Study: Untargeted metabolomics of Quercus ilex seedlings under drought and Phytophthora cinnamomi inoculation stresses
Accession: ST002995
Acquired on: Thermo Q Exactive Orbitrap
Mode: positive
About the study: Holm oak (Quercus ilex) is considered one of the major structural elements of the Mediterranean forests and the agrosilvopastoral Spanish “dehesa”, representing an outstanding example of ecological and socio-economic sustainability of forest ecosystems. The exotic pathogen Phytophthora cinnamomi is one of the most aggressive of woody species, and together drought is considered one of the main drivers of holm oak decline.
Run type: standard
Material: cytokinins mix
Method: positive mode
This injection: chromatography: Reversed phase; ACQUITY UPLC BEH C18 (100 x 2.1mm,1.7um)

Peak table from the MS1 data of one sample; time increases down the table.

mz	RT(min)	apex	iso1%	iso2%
302.9363	13.17	1.4e6	-	-
201.0064	13.17	1.3e6	-	-
265.9660	13.17	1.2e6	-	-
178.9746	13.17	1.2e6	-	-
96.9623	13.17	1.1e6	-	-
290.8779	13.17	1.1e6	-	-
259.0660	13.17	1.1e6	-	-
378.9015	13.17	1.1e6	-	-
362.8855	13.17	1.0e6	-	-
102.0912	13.17	9.6e5	-	-
202.9702	13.17	9.0e5	-	-
190.9837	13.17	7.9e5	-	-
338.8537	13.17	6.6e5	-	-
548.5029	13.17	6.2e5	-	-
130.1224	13.17	6.0e5	-	-
108.9260	13.17	5.4e5	-	-
118.9743	13.18	1.4e6	-	-
140.0680	13.18	8.7e5	-	-
207.0016	13.18	6.9e5	-	-
279.9454	13.18	4.9e5	-	-
227.9560	13.18	4.8e5	-	-
204.9690	13.18	4.7e5	-	-
160.9598	13.19	1.1e6	-	-
226.9465	13.19	1.0e6	-	-
164.9953	13.19	9.6e5	-	-
98.9602	13.19	8.9e5	-	-
105.9627	13.19	6.0e5	-	-
168.9472	13.19	5.8e5	-	-
155.0536	13.19	5.3e5	-	-
72.0806	13.19	4.8e5	-	-
238.9289	13.20	1.4e6	-	-
96.9624	13.20	9.4e5	-	-
240.9259	13.20	7.7e5	-	-
386.8959	13.20	6.1e5	-	-
268.9327	13.21	7.6e5	-	-
370.9235	13.21	6.2e5	-	-
346.9571	13.21	5.3e5	-	-
243.9723	13.21	5.3e5	-	-
275.9986	13.21	3.9e5	-	-
190.9789	13.21	3.6e5	-	-
230.9617	13.23	1.3e6	-	-
232.9718	13.23	1.2e6	-	-
138.9831	13.23	1.1e6	-	-
247.0156	13.23	1.1e6	-	-
258.0257	13.23	1.1e6	-	-
90.9864	13.23	1.0e6	-	-
166.0019	13.23	9.4e5	-	-
202.9834	13.23	8.0e5	-	-
244.9941	13.23	7.9e5	-	-
233.1468	13.23	7.5e5	-	-
122.9292	13.23	7.0e5	-	-
165.9528	13.23	6.1e5	-	-
172.9876	13.25	9.9e5	-	-
214.9282	13.25	5.5e5	-	-
190.9891	13.25	3.2e5	-	-
182.9020	13.26	1.2e6	-	-
176.0244	13.26	6.6e5	-	-
303.9216	13.26	5.6e5	-	-
265.9393	13.26	4.1e5	-	-
115.9922	13.26	3.0e5	-	-
143.9987	13.28	1.4e6	-	-
157.9776	13.28	1.4e6	-	-
190.0038	13.28	5.2e5	-	-
163.9682	13.28	4.7e5	-	-
113.9766	13.28	4.2e5	-	-
263.9008	13.28	4.0e5	-	-
161.0011	13.28	2.8e5	-	-
195.9919	13.28	2.8e5	-	-
347.8992	13.29	8.5e5	-	-
132.9633	13.29	4.4e5	-	-
169.0154	13.29	3.3e5	-	-
183.0235	13.29	3.3e5	-	-
217.0318	13.29	3.2e5	-	-
344.8956	13.29	3.1e5	-	-
129.9949	13.29	2.8e5	-	-
151.0113	13.30	5.5e5	-	-
140.0577	13.30	4.2e5	-	-
227.9743	13.30	4.1e5	-	-
219.0202	13.30	2.9e5	-	-
355.8930	13.30	2.2e5	-	-
118.9744	13.32	8.8e5	-	-
148.0018	13.32	8.3e5	-	-
199.0038	13.32	8.0e5	-	-
107.0281	13.32	7.7e5	-	-
245.9849	13.32	6.7e5	-	-
207.9662	13.32	5.3e5	-	-
132.9528	13.32	4.7e5	-	-
141.9510	13.32	4.5e5	-	-
166.0123	13.32	3.6e5	-	-
256.9444	13.32	3.5e5	-	-
330.8595	13.32	3.4e5	-	-
85.9446	13.32	3.3e5	-	-
215.9587	13.32	3.2e5	-	-
260.0007	13.32	3.1e5	-	-
315.8723	13.32	2.5e5	-	-
96.9533	13.32	2.4e5	-	-
158.9975	13.33	1.2e6	-	-
171.9927	13.33	9.9e5	-	-
173.9769	13.33	9.9e5	-	-
139.9527	13.33	7.8e5	-	-
